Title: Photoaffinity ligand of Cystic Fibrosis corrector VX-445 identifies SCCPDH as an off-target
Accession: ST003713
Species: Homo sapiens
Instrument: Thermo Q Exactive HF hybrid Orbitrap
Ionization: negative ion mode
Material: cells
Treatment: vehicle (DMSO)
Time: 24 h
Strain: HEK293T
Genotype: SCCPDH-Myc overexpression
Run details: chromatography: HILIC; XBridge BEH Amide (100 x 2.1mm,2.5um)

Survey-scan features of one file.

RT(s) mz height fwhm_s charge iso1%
100 101.024 1.8e5 4 - -
100 308.998 5.1e4 55 - -
101 286.996 3.1e4 33 - -
102 106.041 2.0e5 1 - -
102 131.071 1.7e5 8 - -
102 164.035 5.7e4 5 - -
102 305.023 4.2e4 22 - -
102 451.003 2.9e4 37 - -
102 805.582 6.9e4 10 - -
102 830.595 5.3e4 10 1 51
102 186.998 3.8e4 14 - -
102 144.923 3.1e4 20 - -
103 245.103 1.5e5 6 1 13
103 716.526 6.5e4 6 1 47
103 797.607 5.2e4 8 - -
103 742.542 4.8e4 7 1 50
103 487.020 3.2e4 26 - -
103 71.014 3.1e4 5 - -
103 505.011 2.6e4 25 - -
103 389.006 2.6e4 28 - -
103 269.006 2.4e4 15 - -
103 106.041 1.8e5 1 - -
103 401.006 4.0e4 39 - -
103 185.962 2.6e4 3 - -
104 804.579 1.5e5 11 - -
104 172.097 3.8e4 4 - -
104 415.021 3.0e4 30 - -
104 700.531 2.6e4 7 - -
104 73.029 9.0e4 3 - -
104 469.029 3.7e4 45 - -
104 337.030 3.4e4 26 - -
104 790.599 2.8e4 15 - -
104 798.610 2.6e4 12 - -
104 219.087 3.4e4 5 - -
104 391.290 2.8e4 3 - -
105 423.008 4.3e4 31 - -
105 215.092 3.3e4 6 - -
105 744.558 3.1e4 7 1 57
105 204.989 2.8e4 22 - -
105 187.061 1.4e5 6 - -
105 231.081 7.2e4 5 - -
105 387.026 4.1e4 28 - -
105 136.862 3.1e4 4 - -
105 418.996 2.8e4 21 - -
105 513.019 2.7e4 15 - -
105 83.025 1.8e5 4 - -
105 129.019 8.5e4 6 - -
105 146.057 7.0e4 5 - -
105 199.007 4.4e4 3 - -
105 243.078 3.9e4 8 - -
105 154.992 3.1e4 33 - -
105 95.025 2.6e4 11 - -
105 551.033 2.5e4 18 - -
106 129.055 2.0e5 4 - -
106 87.045 4.4e4 4 - -
106 125.060 4.0e4 4 - -
106 229.072 3.9e4 6 - -
106 145.051 4.8e4 4 - -
106 231.087 3.5e4 3 - -
106 451.039 2.6e4 22 - -
106 247.103 8.4e4 4 - -
106 99.045 3.9e4 4 - -
106 248.096 3.6e4 3 - -
106 273.098 3.5e4 6 - -
106 136.862 3.3e4 2 - -
106 307.112 2.7e5 5 1 19
106 171.012 1.0e5 3 - -
106 281.070 9.3e4 6 - -
106 553.214 6.4e4 4 1 32
106 285.001 4.5e4 6 - -
106 267.076 4.4e4 6 - -
106 197.093 3.8e4 5 - -
106 432.027 3.4e4 4 - -
106 514.181 3.0e4 5 - -
106 782.640 2.9e4 5 - -
107 503.195 7.5e4 4 1 32
107 747.568 5.9e4 6 1 44
107 170.987 5.4e4 51 - -
107 391.024 2.4e4 10 - -
107 231.932 2.8e5 13 - -
107 291.099 2.5e5 4 1 12
107 490.188 2.0e5 3 - -
107 283.067 4.5e4 4 - -
107 176.998 4.1e4 21 - -
107 421.012 2.8e4 21 - -
107 254.990 2.8e4 32 - -
107 467.014 2.7e4 11 - -
107 313.081 8.0e4 7 - -
107 187.941 7.0e4 14 - -
107 84.951 5.2e4 4 - -
107 506.289 5.0e4 4 - -
107 232.932 2.9e4 9 - -
107 791.216 2.9e4 3 - -
107 142.992 2.9e4 28 - -
107 479.034 2.6e4 20 - -
107 221.004 2.5e4 20 - -
108 82.954 1.3e5 5 - -
108 345.019 7.5e4 5 - -
108 115.003 7.3e4 8 - -
108 202.087 6.6e4 4 - -
108 526.166 3.3e4 3 - -
108 117.055 1.7e5 2 - -
108 513.177 1.1e5 4 - -
108 267.010 5.2e4 7 - -
108 235.003 3.3e4 8 - -
108 211.106 3.3e4 4 - -
108 180.033 3.1e4 5 - -
108 759.279 2.9e4 3 - -
108 220.988 2.8e4 5 - -
108 299.016 4.7e4 10 - -
108 252.994 3.1e4 7 - -
108 343.070 2.8e4 4 - -
108 302.991 3.1e4 8 - -
108 331.023 3.0e4 7 - -
109 317.007 4.8e4 12 - -
109 308.089 3.2e4 5 - -
109 109.040 3.3e4 4 - -
109 375.157 3.1e4 6 - -
109 547.022 2.6e4 22 - -
109 438.168 6.0e4 3 - -
109 153.981 3.3e4 7 - -
109 136.862 3.8e4 3 - -
110 204.981 2.6e4 10 - -
110 353.049 1.7e5 13 - -
110 158.082 3.3e4 6 - -
111 117.055 2.5e5 7 1 6
111 354.053 3.8e4 10 - -
111 170.045 2.9e4 4 - -
112 162.839 3.6e4 3 - -
112 136.862 3.3e4 4 - -
112 106.040 1.2e5 1 - -
112 144.066 4.6e4 4 - -
112 342.088 4.9e4 9 - -
113 130.058 6.8e4 15 - -
113 160.842 3.3e4 3 - -
114 187.861 9.2e4 2 - -
114 189.858 5.7e4 2 - -
114 141.867 3.4e4 2 - -
114 195.811 4.7e4 3 - -
114 173.045 4.5e4 5 - -
114 199.805 2.4e4 3 - -
114 197.808 4.7e4 3 - -
114 201.997 4.2e4 5 - -
115 106.041 2.6e5 1 - -
116 296.930 2.5e4 4 - -
116 298.930 5.6e4 6 - -
116 119.023 5.1e4 4 - -
116 300.926 2.5e4 6 - -
116 99.009 1.0e5 5 - -
116 233.934 5.2e4 6 - -
116 243.891 2.9e4 1 - -
116 529.031 2.5e4 7 - -
117 110.975 2.3e5 11 - -
117 216.944 4.4e4 5 - -
117 171.066 7.9e4 4 - -
117 178.051 6.0e4 5 - -
117 243.892 3.5e4 3 - -
117 127.076 2.8e4 5 - -
117 295.922 2.5e4 4 - -
118 137.035 1.1e5 2 - -
118 186.905 2.6e4 10 - -
118 165.019 7.0e4 4 - -
118 136.862 3.1e4 2 - -
118 236.093 1.0e5 8 - -
119 103.920 1.8e5 8 - -
119 93.046 8.0e4 8 - -
119 161.913 7.8e4 9 - -
119 134.894 4.1e4 12 - -
119 103.920 1.9e5 3 - -
119 89.024 1.9e5 118 - -
119 137.035 1.5e5 6 - -
119 231.943 5.1e4 10 - -
119 246.895 1.1e5 9 - -
119 247.899 4.5e4 9 - -
119 159.886 4.3e4 10 - -
120 240.902 2.6e5 9 1 8
120 197.906 3.9e4 9 - -
120 316.921 3.1e4 9 - -
120 209.949 2.9e4 8 - -
120 106.041 1.2e5 2 - -
120 149.912 3.5e4 9 - -
120 265.912 3.3e4 8 - -
120 244.903 2.8e4 9 - -
120 124.983 2.4e4 8 - -
120 244.897 1.4e5 9 - -
120 248.922 9.9e4 12 - -
120 213.916 6.5e4 10 - -
121 193.910 2.6e4 10 - -
121 242.899 7.0e4 9 - -
121 497.168 4.3e4 22 - -
121 336.879 4.0e4 6 - -
121 242.896 3.4e4 9 - -
121 243.907 4.0e4 5 - -
121 136.862 3.4e4 3 - -
121 246.892 2.9e4 8 - -
122 239.904 1.9e5 9 - -
122 89.025 1.8e5 3 - -
122 310.967 3.3e4 7 - -
123 590.382 4.6e4 9 - -
123 170.884 2.6e4 7 - -
123 106.041 1.0e5 2 - -
123 186.897 2.8e4 8 - -
123 212.884 2.8e4 9 - -
123 224.909 2.4e4 6 - -
124 216.877 1.3e5 13 - -
124 122.893 7.9e4 13 - -
125 168.887 7.3e4 13 - -
125 106.041 1.1e5 1 - -
125 136.862 3.9e4 3 - -
125 124.890 2.5e4 13 - -
126 253.050 2.6e4 3 - -
126 141.867 2.7e4 4 - -
126 400.015 4.8e4 2 - -
127 134.864 8.5e4 28 - -
127 181.050 8.2e4 11 - -
127 187.861 6.6e4 4 - -
127 398.014 2.9e4 3 - -
127 134.865 5.8e4 27 - -
127 195.810 3.0e4 7 - -
128 370.995 2.7e4 6 - -
128 303.081 6.8e4 3 - -
128 132.867 1.5e5 28 - -
128 136.862 3.9e4 6 - -
128 197.808 3.6e4 7 - -
128 152.116 2.5e4 6 - -
128 188.092 1.8e5 5 1 8
128 333.092 2.8e4 14 - -
128 130.050 2.7e4 4 - -
129 88.040 4.8e4 5 - -
129 332.097 4.3e4 4 - -
129 307.096 3.1e4 3 - -
129 254.080 2.9e4 4 - -
129 437.214 2.1e5 3 1 22
129 146.082 4.4e4 5 - -
129 322.077 3.8e4 5 - -
129 80.965 3.8e4 6 - -
129 459.197 3.6e4 3 - -
129 286.091 7.2e4 5 - -
130 135.010 5.7e4 2 - -
130 445.200 4.9e4 3 1 28
130 105.017 2.2e5 2 - -
130 160.935 5.5e4 19 - -
130 287.111 4.6e4 5 - -
130 226.089 2.8e4 4 - -
130 106.040 9.1e4 1 - -
130 288.107 8.9e4 4 1 14
130 243.103 8.1e4 5 - -
130 332.114 6.8e4 4 - -
130 334.110 2.7e4 4 - -
131 331.118 5.0e4 4 - -
131 115.039 2.0e5 2 - -
131 135.010 9.6e4 2 - -
131 103.040 7.6e4 13 - -
132 217.050 3.7e4 8 - -
133 87.009 5.4e4 6 - -
133 129.036 2.8e4 9 - -
133 176.038 1.2e5 9 - -
133 135.010 1.0e5 2 - -
133 216.054 3.0e4 8 - -
133 300.904 2.4e4 7 - -
134 249.021 1.9e5 9 - -
134 217.035 4.6e4 9 - -
134 133.009 3.7e4 16 - -
134 221.023 3.0e4 11 - -
134 177.019 6.1e4 9 - -
135 218.031 9.4e4 8 1 19
135 247.023 3.2e4 8 - -
135 136.862 2.6e4 4 - -
135 233.009 1.0e5 8 - -
135 219.027 8.1e4 9 - -
135 157.015 7.9e4 11 - -
135 151.022 5.9e4 11 - -
135 203.021 2.0e5 12 - -
135 133.011 1.8e5 13 - -
135 131.013 1.8e5 12 - -
135 263.035 4.5e4 7 - -
135 174.024 3.8e4 9 - -
135 103.024 3.4e4 11 - -
136 158.012 2.8e5 12 - -
136 104.021 2.5e5 12 - -
136 130.017 1.4e5 12 - -
136 203.015 1.2e5 9 - -
136 135.010 1.1e5 5 - -
136 89.005 9.9e4 15 - -
136 232.012 7.2e4 8 - -
136 247.028 7.1e4 9 - -
136 87.009 5.6e4 2 - -
136 221.026 4.6e4 9 - -
136 261.042 4.3e4 8 - -
136 129.020 3.8e4 11 - -
136 116.999 3.3e4 12 - -
136 132.012 3.1e4 16 - -
136 150.026 3.1e4 9 - -
136 248.025 2.0e5 9 - -
136 202.019 1.2e5 9 - -
136 132.015 9.2e4 12 - -
136 262.038 6.8e4 7 - -
136 573.391 1.7e5 22 - -
136 246.026 4.6e4 8 - -
136 201.023 4.5e4 8 - -
136 176.022 4.5e4 10 - -
136 527.170 4.5e4 8 - -
136 220.030 4.4e4 9 - -
136 207.018 2.6e4 10 - -
136 245.030 2.4e4 8 - -
136 88.009 2.6e4 14 - -
137 106.041 1.4e5 1 - -
137 220.027 3.9e4 11 - -
137 166.050 7.5e4 17 - -
137 526.166 1.6e5 8 - -
137 116.035 7.7e4 5 - -
137 87.009 5.7e4 3 - -
137 574.395 5.3e4 22 - -
137 175.020 3.7e4 9 - -
137 134.014 2.6e4 13 - -
138 106.040 1.5e5 1 - -
138 157.050 2.4e4 7 - -
138 179.014 5.5e4 16 - -
138 98.025 2.8e4 6 - -
139 540.332 3.0e4 21 - -
139 73.029 3.9e4 8 - -
140 230.033 8.2e4 7 - -
140 220.065 4.2e4 7 - -
140 231.030 8.7e4 7 - -
140 124.121 5.7e4 5 - -
140 117.019 8.7e4 12 - -
141 136.862 2.6e4 3 - -
141 106.041 1.4e5 1 - -
142 162.839 3.7e4 18 - -
142 178.018 4.2e4 16 - -
142 107.012 2.5e4 17 - -
144 171.047 2.5e4 5 - -
144 106.041 1.1e5 2 - -
144 173.045 7.0e4 8 - -
144 203.056 4.4e4 7 - -
145 160.841 3.9e4 17 - -
145 161.024 3.4e4 2 - -
146 202.038 2.2e5 2 - -
146 106.040 9.0e4 1 - -
146 201.042 5.1e4 2 - -
146 171.946 4.1e4 2 - -
146 204.034 3.1e4 2 - -
146 159.027 8.5e4 2 - -
146 133.031 7.8e4 2 - -
146 237.005 6.4e4 2 - -
146 158.031 4.3e4 2 - -
146 179.033 3.9e4 2 - -
146 236.009 3.5e4 2 - -
146 177.038 3.5e4 1 - -
146 275.056 4.2e4 2 - -
146 274.060 2.8e4 1 - -
146 231.049 2.4e4 2 - -
146 145.050 8.2e4 10 - -
146 232.048 5.3e4 3 - -
147 233.044 1.1e5 3 - -
147 232.975 9.4e4 2 - -
147 187.036 9.2e4 3 - -
147 217.011 3.2e4 2 - -
147 339.009 4.2e4 16 - -
147 509.024 2.5e4 2 - -
148 391.001 5.3e4 3 - -
148 161.026 2.6e5 6 - -
148 448.181 7.9e4 5 - -
148 375.091 3.4e4 2 - -
148 114.024 2.2e5 3 - -
148 433.012 6.7e4 1 - -
148 134.030 6.1e4 6 - -
148 420.149 4.0e4 1 - -
148 154.992 4.0e4 2 - -
148 92.032 3.3e4 1 - -
148 925.703 2.8e4 2 - -
149 786.531 5.4e4 6 - -
149 160.029 7.3e4 8 - -
149 88.818 1.2e5 6 - -
149 234.976 9.6e4 7 - -
149 405.017 7.6e4 8 - -
149 189.048 5.6e4 5 - -
149 188.998 4.8e4 13 - -
149 192.989 4.6e4 2 - -
149 451.040 3.5e4 2 - -
149 188.049 7.7e4 6 - -
149 319.002 6.0e4 3 - -
149 447.184 5.8e4 4 - -
150 71.014 2.1e5 7 - -
150 368.999 5.5e4 3 - -
150 116.023 3.8e4 5 - -
150 89.232 1.0e5 5 - -
150 221.012 1.6e5 9 - -
150 383.015 6.0e4 3 - -
150 231.967 1.9e5 5 - -
150 485.338 7.7e4 6 - -
150 325.008 6.5e4 6 - -
150 218.449 5.1e4 6 - -
151 114.024 2.2e5 3 - -
151 174.059 1.2e5 6 - -
151 188.949 8.4e4 8 - -
151 761.518 7.3e4 6 - -
151 323.007 6.5e4 8 - -
151 356.999 4.2e4 11 - -
151 788.547 1.1e5 5 - -
